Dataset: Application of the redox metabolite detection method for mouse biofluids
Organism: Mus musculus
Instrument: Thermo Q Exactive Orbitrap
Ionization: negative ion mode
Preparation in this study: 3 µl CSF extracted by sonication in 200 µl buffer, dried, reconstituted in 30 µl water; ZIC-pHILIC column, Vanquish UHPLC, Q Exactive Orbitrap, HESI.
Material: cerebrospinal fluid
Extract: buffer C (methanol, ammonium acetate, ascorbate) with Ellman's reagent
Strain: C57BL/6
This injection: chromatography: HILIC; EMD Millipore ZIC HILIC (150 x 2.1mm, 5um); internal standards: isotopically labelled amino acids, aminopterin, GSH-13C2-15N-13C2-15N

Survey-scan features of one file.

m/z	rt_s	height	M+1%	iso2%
219.181	1115	1.1e6	17	-
94.983	1120	1.6e6	-	-
394.975	1128	1.2e6	16	-
94.983	1138	1.4e6	-	-
175.029	1139	1.5e6	6	-
94.983	1141	1.4e6	-	-
94.982	1145	1.4e6	-	-
94.982	1151	1.4e6	-	-
219.179	1156	1.4e6	-	-
100.987	1157	3.5e6	-	-
122.969	1157	2.4e6	-	-
140.980	1157	2.1e6	-	-
100.987	1162	4.4e6	-	-
94.982	1163	1.5e6	-	-
100.987	1165	5.9e6	-	-
100.986	1174	6.4e6	2	1
122.969	1177	6.3e6	-	-
162.962	1180	8.2e6	1	1
400.873	1180	4.7e6	-	-
334.900	1180	4.6e6	-	-
294.907	1180	4.0e6	4	-
440.866	1180	1.9e6	4	-
312.918	1180	1.6e6	-	-
268.927	1180	1.3e6	2	-
367.886	1180	1.3e6	-	-
612.806	1180	1.2e6	-	-
166.959	1180	1.1e6	3	-
188.941	1182	7.4e6	2	-
140.980	1185	5.2e6	-	-
206.952	1185	4.0e6	-	-
184.970	1185	2.0e6	3	-
100.987	1186	6.5e6	-	-
228.934	1188	1.0e7	-	-
347.890	1188	1.4e6	-	-
94.983	1189	1.4e6	-	-
294.916	1192	2.3e6	-	-
100.990	1192	4.9e6	-	-
206.959	1192	3.1e6	-	-
400.887	1192	2.7e6	-	-
94.985	1192	1.4e6	-	-
228.943	1194	5.0e6	2	1
122.974	1194	3.7e6	-	-
140.985	1194	3.4e6	1	-
122.973	1195	4.0e6	-	-
219.185	1197	1.4e6	-	-
100.990	1198	4.6e6	-	-
94.985	1200	1.3e6	-	-
334.909	1200	1.2e6	-	-
100.990	1204	2.6e6	-	-
94.985	1204	1.3e6	-	-
394.982	1207	2.7e6	18	-
100.990	1207	1.6e6	-	-
100.990	1210	1.4e6	-	-
94.985	1210	1.3e6	-	-
94.985	1216	1.3e6	-	-
219.187	1218	1.1e6	-	-
94.983	1224	1.3e6	-	-
94.984	1227	1.3e6	-	-
219.183	1228	1.1e6	18	-
94.984	1231	1.4e6	-	-
219.183	1240	1.1e6	-	-
394.981	1242	1.3e6	15	8
394.975	1248	1.1e6	-	-
94.984	1251	1.3e6	-	-
